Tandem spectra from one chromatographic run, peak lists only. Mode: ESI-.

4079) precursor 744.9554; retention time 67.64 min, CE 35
279.2275	11
280.2227	9
414.2019	3
445.0191	3
465.6849	3
470.2158	2
484.5783	4
489.0215	9
506.2518	3
507.4208	66
508.4119	100
509.3443	3
517.0390	3
523.1684	3
681.0604	68
698.4456	3
700.4100	7
701.0908	3
708.1068	7
712.1514	3
725.1752	8
727.3998	8

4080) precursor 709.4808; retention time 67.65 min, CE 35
279.3484	100
282.1298	3
326.6899	4
411.2802	4
415.9945	7
445.5004	3
447.2068	4
462.5306	3
598.1415	3
613.4473	3
615.0051	3
626.1483	4
644.7592	3
647.4672	3
648.6968	6
654.3222	4
665.1004	4
674.0381	5
678.8115	4
690.1063	6
691.0344	8
692.9894	3

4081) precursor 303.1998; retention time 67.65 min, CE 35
257.1283	2
259.1060	1
283.0255	1
285.1784	100
287.2394	2

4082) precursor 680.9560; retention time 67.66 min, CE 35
219.2725	25
269.0517	29
281.2161	41
408.2449	22
418.4791	20
445.1440	25
460.3576	49
477.3503	26
480.9502	22
499.4706	30
506.5037	41
568.7390	22
592.5918	39
601.0781	29
609.3788	19
616.4773	43
621.9649	83
634.3190	54
635.3373	44
649.7415	75
660.9406	49
662.6486	100

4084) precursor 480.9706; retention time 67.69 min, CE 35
168.9621	61
233.1098	22
245.1426	60
253.2557	25
257.0266	34
281.1348	53
309.2838	28
331.0388	100
347.0283	20
357.2724	24
401.0338	22
419.9474	38
429.6542	28
435.0599	30
435.6997	20
436.8799	100
445.1835	49
461.0705	27
463.0277	30
463.7811	69
464.4909	37
471.9831	42

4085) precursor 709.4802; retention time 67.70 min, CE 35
279.1880	100
280.2949	28
413.2517	3
429.9193	4
447.2009	4
457.2620	12
470.1241	2
481.9797	6
558.1102	5
592.6786	2
593.9159	4
597.0322	2
617.8972	5
626.0696	2
635.1541	4
643.1376	6
650.9554	5
666.2612	4
675.9424	4
683.3388	6
691.2291	6
694.3840	4

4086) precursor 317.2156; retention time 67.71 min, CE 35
257.0157	1
270.9059	3
273.0410	1
299.3339	100
301.1856	2

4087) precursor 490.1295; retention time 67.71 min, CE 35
404.1027	1
413.7601	1
436.2942	2
444.1176	10
446.9842	5
454.2109	100
458.4943	1
462.0971	2
469.2890	1
471.2516	4
472.3310	5
473.0863	2

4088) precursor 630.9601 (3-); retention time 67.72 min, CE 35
280.8422	56
281.9891	19
304.9058	13
326.8334	25
330.9727	28
381.0776	20
415.3835	22
431.3651	18
445.3787	19
485.4559	23
539.3408	52
544.5013	50
558.5350	27
568.1047	13
573.1759	50
584.9333	68
587.2541	41
612.6541	100
620.8602	35
623.5820	23
1064.1984	19
1179.0266	72

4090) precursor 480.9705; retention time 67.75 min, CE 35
168.9741	39
212.9023	12
245.1684	20
268.9308	19
281.1012	100
283.0589	13
286.7743	9
331.0013	31
385.2740	10
409.2536	23
413.3349	10
419.0917	34
421.4737	22
424.9312	16
434.5260	28
435.7952	17
437.2561	28
441.7296	43
444.3899	13
451.0341	11
452.9111	11
463.0666	47

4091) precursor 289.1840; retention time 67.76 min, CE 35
245.1913	1
271.1984	100
273.2397	4

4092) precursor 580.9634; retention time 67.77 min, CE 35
281.2303	78
331.2376	100
359.2310	14
381.2835	71
450.2340	46
451.0600	25
463.1799	33
478.3261	26
484.1218	17
490.1677	20
496.6854	72
504.0805	41
507.7376	59
513.1365	59
520.2379	17
521.2946	22
534.8354	17
541.6894	24
543.3832	36
561.1228	15
563.5571	58
575.1953	17

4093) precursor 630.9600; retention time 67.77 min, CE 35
281.2073	22
331.1309	13
341.0366	31
381.0233	22
498.1628	32
514.2814	15
519.3023	12
527.6008	17
557.5427	43
561.9157	14
568.9258	12
584.2834	33
586.3856	53
591.0419	21
595.4764	18
596.5590	15
601.3986	13
608.9824	12
612.4470	100
613.5757	19
614.8898	17
624.8990	23

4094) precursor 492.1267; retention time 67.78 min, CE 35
293.2328	9
344.8895	2
368.3810	1
380.0465	3
400.3072	1
407.0927	3
408.0291	1
429.5081	2
437.3104	2
445.3560	70
446.3541	36
447.4341	2
454.1789	40
456.2135	100
473.5473	11
474.3618	1
474.9887	2

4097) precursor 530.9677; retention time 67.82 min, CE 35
169.1597	30
240.9327	31
243.1334	39
281.0789	100
295.1898	29
312.1940	47
330.9661	61
371.1237	27
380.9733	29
427.1277	46
434.1509	59
435.0991	50
440.0711	43
443.1258	87
467.0648	52
471.2498	50
473.2899	36
483.9879	42
485.1620	78
494.3654	97
502.0555	26
512.4572	62

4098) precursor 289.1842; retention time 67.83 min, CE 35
271.2704	100
273.2820	2

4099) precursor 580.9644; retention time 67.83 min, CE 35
218.8258	12
220.9271	15
269.1675	24
281.0276	21
314.7726	22
331.1588	37
333.2361	14
345.1876	17
380.9843	55
392.0593	22
446.1776	12
449.3595	14
455.3811	57
512.7440	20
515.1664	40
534.8607	100
537.2802	25
543.1285	25
545.8894	17
562.2653	49
563.7012	34
564.9554	13

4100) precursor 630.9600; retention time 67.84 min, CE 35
229.9998	14
281.1180	21
303.3427	12
318.9659	22
331.1361	22
384.1813	24
400.4196	10
468.9584	13
479.2336	17
498.4678	8
516.6079	13
527.4362	14
551.4738	8
555.1390	10
566.7845	12
569.1691	24
584.5749	52
593.9952	14
611.1044	15
612.8538	100
613.7531	13
622.6646	74

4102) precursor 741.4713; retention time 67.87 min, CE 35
253.2780	1
277.1449	13
282.9425	3
309.3522	2
411.1746	2
443.2735	1
453.3306	1
505.3905	100
553.2614	1
639.3489	1
647.5493	2
672.9314	2
676.9703	2
679.2398	1
694.7838	2
695.3981	4
705.2493	3
708.9128	1
720.8270	2
722.8865	9
723.5845	5
724.4508	3

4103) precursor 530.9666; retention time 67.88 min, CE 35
192.0004	19
269.1250	29
281.0923	78
297.7147	21
301.3084	18
317.2567	15
331.1448	44
351.3866	26
401.3326	28
420.3112	15
434.2861	69
435.3538	71
458.1884	46
459.2580	21
470.8221	33
473.2117	23
484.9551	75
485.6795	51
494.5759	39
512.3206	100
513.3059	74
517.7963	44

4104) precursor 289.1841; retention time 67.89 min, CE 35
271.1792	100
273.1952	1

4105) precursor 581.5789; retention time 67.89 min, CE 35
281.0524	66
292.9270	11
318.8303	14
381.1895	12
426.2198	24
431.2458	30
444.7963	10
477.1071	10
501.2372	26
502.5161	24
517.7508	16
523.2350	25
535.4156	100
536.9799	34
538.4076	10
540.8865	10
545.5212	46
561.2142	13
562.9061	14
563.7258	10
564.4690	10
573.2350	33

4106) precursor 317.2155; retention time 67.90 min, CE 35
213.2021	1
254.2081	1
255.1163	1
257.1570	2
258.8033	2
270.9371	2
273.2208	3
297.1612	2
299.2158	100
301.1964	2

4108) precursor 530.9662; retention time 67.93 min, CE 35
195.2315	21
270.1824	21
281.1401	93
283.1469	47
299.6952	24
303.2009	25
331.2032	65
372.2008	21
380.9077	75
389.3242	27
398.3917	34
434.3255	75
468.9859	24
469.7202	39
484.3183	33
485.0089	53
486.0306	30
491.9642	22
493.3864	34
512.2045	63
513.1168	100
515.5692	23

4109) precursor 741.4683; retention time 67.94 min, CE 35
253.2597	3
277.3373	8
280.3225	2
282.1395	1
443.3587	1
454.1767	1
483.2234	2
497.6788	1
505.3256	100
573.8225	4
581.2415	1
613.6884	2
621.4661	2
631.0677	2
636.9157	3
655.0562	1
657.2905	1
673.8366	3
694.9181	2
718.6743	6
723.2414	10

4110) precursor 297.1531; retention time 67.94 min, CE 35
94.8968	3
128.8423	1
151.0559	2
170.0532	9
183.0011	100
183.9940	7
185.0604	4
197.0235	6
198.1019	15
199.1126	4
211.9625	4
217.0472	1
222.7497	3
236.9470	4
251.1067	2
253.2279	14
254.2261	4
261.1339	3
266.8962	2
279.1769	22
281.0871	28
283.2086	2

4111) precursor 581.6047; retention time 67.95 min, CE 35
280.9789	41
308.9811	19
331.2056	100
363.2441	30
426.9890	47
438.0079	23
451.2607	36
485.1795	57
496.4200	26
501.5493	40
506.7493	20
515.2269	31
518.2744	22
535.1959	40
535.9625	31
537.4383	68
538.3148	19
543.2230	38
553.0048	20
561.1317	62
563.1609	57
564.2789	35

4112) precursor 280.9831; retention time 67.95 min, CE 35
96.9303	16
113.0169	3
120.0642	2
122.8364	2
129.1685	2
197.0863	2
209.0358	4
218.0940	6
219.0245	7
222.2287	2
235.0443	12
237.0641	53
253.2736	7
263.2060	74
265.1031	100
265.9833	13

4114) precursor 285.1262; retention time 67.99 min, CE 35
163.0831	2
179.0073	3
193.2076	1
205.0622	2
217.1938	1
223.2087	7
225.2363	6
229.1068	1
239.2518	6
241.2766	47
249.3039	2
257.1550	3
267.0655	100
268.7883	10

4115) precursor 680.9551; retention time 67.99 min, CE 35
279.3353	67
369.0062	75
381.2016	89
422.4670	45
430.3824	69
442.9698	70
450.3635	95
456.3527	29
465.9642	24
549.2271	20
552.8651	100
561.1738	45
575.7016	25
604.6752	51
613.2510	26
619.2959	26
644.6685	36
648.1268	81
660.6387	31
661.6671	66
663.0590	24
667.9514	25

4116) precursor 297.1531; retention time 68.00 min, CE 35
145.0208	2
182.9635	100
184.0131	11
198.0701	30
211.1606	2
212.1133	2
224.9856	2
226.0438	3
229.1808	1
234.2521	2
235.2101	9
237.1565	5
238.9868	6
251.1700	5
253.1040	37
254.1004	3
259.0316	2
268.2902	2
279.1574	35
280.3190	2
281.1241	15
297.1535	28

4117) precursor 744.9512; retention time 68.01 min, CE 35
279.2836	9
280.2162	10
325.1634	2
340.8953	4
345.1113	2
371.4109	3
416.4283	1
488.1329	1
507.2980	56
508.3907	80
509.1318	2
544.1526	2
659.8511	1
676.1696	2
678.8972	2
681.0164	100
699.5693	2
700.9970	2
702.2474	2
711.3947	6
723.7414	3
724.7975	2

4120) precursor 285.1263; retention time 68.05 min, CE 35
113.0527	1
153.1075	1
211.1223	2
223.2781	5
225.1007	2
226.8615	3
239.2919	4
249.1132	5
265.1335	3
267.2119	100
268.0798	3
269.0311	33

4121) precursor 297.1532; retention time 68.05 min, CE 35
169.9893	6
183.0368	100
183.9869	6
197.0275	4
198.0105	14
199.0690	1
200.0018	1
211.9114	2
225.0290	6
226.0987	1
231.2087	2
233.2861	4
235.1479	19
239.0061	2
251.2172	1
253.1081	19
257.1849	2
268.9634	2
277.1200	1
279.2799	19
280.9837	19
282.1445	2

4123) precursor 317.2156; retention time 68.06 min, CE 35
246.0389	2
255.2495	2
257.1703	2
270.9195	2
272.9132	2
289.0198	1
299.2167	100
299.8829	1
301.1058	2

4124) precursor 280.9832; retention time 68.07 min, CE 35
165.1484	2
166.9247	4
201.0312	4
208.9780	8
213.0711	18
220.9839	4
223.0022	3
227.1208	13
235.2388	5
237.1953	79
239.2292	7
251.2467	6
252.1573	5
252.8666	4
261.1859	7
263.1445	100
265.1531	66

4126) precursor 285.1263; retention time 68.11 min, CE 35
129.1653	1
152.8730	1
182.9753	2
197.0066	2
217.2387	1
223.2224	5
225.1418	5
227.1357	10
239.2051	6
241.2908	41
242.7386	3
249.0883	4
250.9053	1
265.1665	2
267.1340	100
268.3103	7
269.2434	19

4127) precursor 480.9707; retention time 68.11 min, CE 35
169.0619	36
219.0627	20
281.0917	100
308.9043	18
331.0470	43
332.2668	21
363.9417	11
394.6736	11
419.2770	11
433.2001	12
437.2791	52
439.5165	16
441.0942	11
444.4495	15
445.1902	22
448.8905	10
451.0808	13
454.3280	13
460.9852	20
462.2398	25
463.3213	37
471.4852	20

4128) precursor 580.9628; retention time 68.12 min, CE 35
202.9107	17
219.2607	21
281.1465	47
327.8911	28
331.1497	54
332.1763	15
411.5031	50
424.1606	17
429.3267	16
437.7588	29
446.2257	46
483.5584	14
501.4056	64
512.5935	15
518.2635	13
528.6154	37
531.6450	19
535.2723	29
536.9661	57
561.3089	43
562.0805	44
563.3596	100

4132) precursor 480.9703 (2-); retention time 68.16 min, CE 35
219.0328	31
225.0726	18
281.0532	100
311.4516	14
330.9758	47
333.0969	19
335.2327	43
348.9005	20
355.4420	13
380.9762	19
383.6028	11
400.8289	13
407.3527	11
408.8368	11
419.4185	50
434.4629	28
435.1591	54
436.5223	16
437.3459	34
444.2047	11
462.7061	21
463.4059	33

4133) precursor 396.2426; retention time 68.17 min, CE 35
182.0933	15
336.2853	100
351.3694	1
352.2039	3
378.2577	2

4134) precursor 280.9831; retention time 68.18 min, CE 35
113.9649	2
120.8345	3
131.1022	2
178.9277	2
183.2051	8
195.0802	4
197.1997	6
209.1727	2
212.8871	10
219.2097	2
222.9932	2
235.0518	3
237.1548	59
239.1430	3
240.8012	3
245.2714	2
253.1970	6
261.2240	3
263.0732	63
264.9869	100

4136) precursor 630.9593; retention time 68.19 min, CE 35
228.2729	13
231.0519	11
281.0187	16
288.1679	37
363.0513	19
413.0531	36
431.0453	28
452.9995	42
458.5032	15
483.2860	14
556.6526	9
562.2504	18
562.9887	24
568.1400	8
585.0196	60
585.9231	11
587.0413	100
594.4139	8
612.3384	82
613.7404	55
626.3072	13
627.2573	12

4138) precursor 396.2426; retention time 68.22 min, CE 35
182.0899	12
336.2780	100

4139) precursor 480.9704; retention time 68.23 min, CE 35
168.9941	81
219.0698	46
245.1324	53
280.9770	100
331.0434	53
337.1943	16
349.3332	29
367.2288	21
401.3296	20
407.3205	19
413.1648	21
417.4114	16
418.1536	22
421.1368	37
434.2718	48
435.1861	68
437.2477	87
443.6554	26
444.2940	42
445.4239	73
462.7575	58
463.4949	41

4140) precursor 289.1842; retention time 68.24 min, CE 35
243.1179	1
268.9901	1
271.2603	100
273.2303	3

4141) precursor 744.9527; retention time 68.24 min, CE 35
277.2197	3
280.2711	6
416.3588	3
484.4430	2
489.3372	5
507.3340	65
508.2875	100
509.1971	2
519.5286	2
539.6459	2
560.6083	3
597.9258	2
653.8177	2
660.7105	3
680.9126	91
685.2714	3
699.0718	7
701.2744	2
702.6616	3
704.9916	2
726.1490	2
726.7874	5

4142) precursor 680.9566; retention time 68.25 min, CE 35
201.8440	13
279.9503	13
281.1808	13
319.0782	19
330.8290	9
369.0803	42
381.2524	21
419.2650	18
431.1859	22
475.2229	11
481.4223	24
507.6125	36
533.0552	10
555.9435	10
558.6126	20
604.4766	20
610.9840	26
637.3421	100
641.0248	37
644.6143	28
651.8342	20
662.4372	59

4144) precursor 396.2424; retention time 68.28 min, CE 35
182.1097	15
336.2525	100
352.3565	2
378.3855	3

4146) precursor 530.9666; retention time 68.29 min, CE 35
217.1417	22
243.3085	27
281.0350	49
295.2138	28
318.9442	29
330.9625	54
379.0202	31
381.1528	25
387.4514	21
410.1055	30
451.3431	21
465.8113	22
468.4632	57
484.2499	100
485.1401	40
494.4772	22
496.4720	22
498.1738	23
511.3580	34
512.2589	58
513.6725	47
521.5321	34

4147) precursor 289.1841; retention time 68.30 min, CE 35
245.1867	2
271.2403	100
273.1711	4

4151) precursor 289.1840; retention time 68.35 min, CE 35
261.2469	1
271.2048	100
273.2372	3

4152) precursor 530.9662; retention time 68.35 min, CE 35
232.0108	14
243.2675	33
269.1349	27
281.1265	47
290.9524	22
331.0705	63
414.4449	30
417.1962	24
431.4302	33
437.8254	24
443.4906	19
449.1428	15
468.4073	29
478.2186	18
481.2565	30
485.1321	70
487.0646	25
494.5123	38
495.2781	24
503.6153	23
511.2656	19
513.2235	100

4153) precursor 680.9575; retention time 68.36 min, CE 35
219.0598	34
251.0232	40
277.1595	38
279.0234	98
293.8954	32
345.4093	24
369.1553	94
381.0786	45
477.2546	33
526.4958	60
561.9899	62
566.3937	28
601.4120	29
606.4938	77
612.1169	80
621.1298	22
622.8936	99
634.3750	100
635.1633	55
643.9820	35
661.1813	70
662.7040	80

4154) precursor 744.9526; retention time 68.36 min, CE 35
256.2247	4
280.3127	11
413.2490	3
414.2216	5
425.4702	3
471.1179	2
484.4199	8
505.3644	3
507.3129	55
508.3102	96
509.5403	2
542.1711	3
553.2457	1
604.5921	2
629.4189	4
633.1478	5
680.9282	100
697.7386	4
698.4413	3
699.4590	16
700.5225	7
701.3553	2

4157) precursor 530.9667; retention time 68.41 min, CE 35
281.1031	56
310.0787	15
331.1816	100
381.1013	29
396.9852	22
406.8712	17
428.4494	20
430.2798	33
435.3850	24
438.2543	20
441.3373	17
446.1898	31
470.2082	23
471.4191	16
473.4625	15
485.2134	34
487.1511	38
491.1859	25
493.9121	35
494.7353	14
495.3630	17
512.9750	63

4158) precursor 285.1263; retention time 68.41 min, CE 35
94.0371	5
111.9674	4
218.1703	2
220.2625	6
224.2003	12
226.1223	8
239.8416	18
241.2534	37
242.3071	28
249.1437	5
258.2596	2
266.0753	5
267.2496	81
268.0973	100
270.1719	12

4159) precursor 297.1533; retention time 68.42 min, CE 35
169.8450	8
183.0034	100
184.0587	10
185.1131	3
197.0248	6
198.1374	10
209.2138	2
223.2372	3
225.2260	3
226.1655	2
235.2100	16
237.0319	2
239.1546	9
253.0943	39
268.1909	4
279.1624	25
281.0110	10

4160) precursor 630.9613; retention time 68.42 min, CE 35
231.0249	24
252.2858	39
269.2225	16
315.3362	21
331.2589	35
356.2876	19
370.3000	19
417.3588	21
423.3926	18
473.0573	15
501.3914	44
521.0190	20
542.0433	22
563.0821	26
570.2650	39
584.2128	100
586.2729	16
587.5788	25
611.3699	15
612.6461	56
613.4786	60
616.5491	60

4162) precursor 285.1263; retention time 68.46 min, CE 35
92.9594	1
139.1060	2
155.0715	1
168.8648	1
171.1522	1
199.2095	1
211.2425	2
213.0756	3
222.9842	5
225.2255	13
239.1458	3
242.0424	1
248.9048	6
257.2584	2
267.1719	100
268.1923	6
269.1750	22

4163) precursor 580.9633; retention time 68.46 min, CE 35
281.1479	91
318.9149	20
381.2325	17
430.9936	38
445.9890	21
455.1804	16
476.9768	15
484.1812	19
485.4389	18
494.5672	16
501.5255	14
509.4106	63
513.4539	18
521.1911	20
534.0272	27
534.8510	24
535.9374	46
537.3805	28
553.2396	23
554.5098	13
560.7706	46
563.2599	100

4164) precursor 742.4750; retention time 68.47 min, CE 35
252.9578	3
278.2263	9
292.9089	5
311.2218	2
336.1440	8
408.2346	3
411.7023	3
414.3741	8
431.1175	4
456.2326	5
505.3038	96
506.3373	100
582.8303	5
657.9713	5
678.2135	3
680.6704	4
682.1276	3
695.7087	3
696.4221	5
719.2154	3
723.9404	7
739.7024	3

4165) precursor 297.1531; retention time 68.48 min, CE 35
126.9351	2
171.1170	2
183.0357	100
184.1602	7
198.0365	3
198.8168	3
223.0511	5
224.9019	1
226.1747	2
233.1332	4
235.0228	12
237.0943	3
239.2111	2
253.1481	26
254.3061	1
255.2430	1
261.2748	8
268.0802	2
269.0730	1
271.2359	1
279.0556	35
281.1151	11

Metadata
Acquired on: LTQ-FT (Thermo Fisher Scientific)
Sample: a blank or control run
Study: LC-MS analysis of parsley
Repository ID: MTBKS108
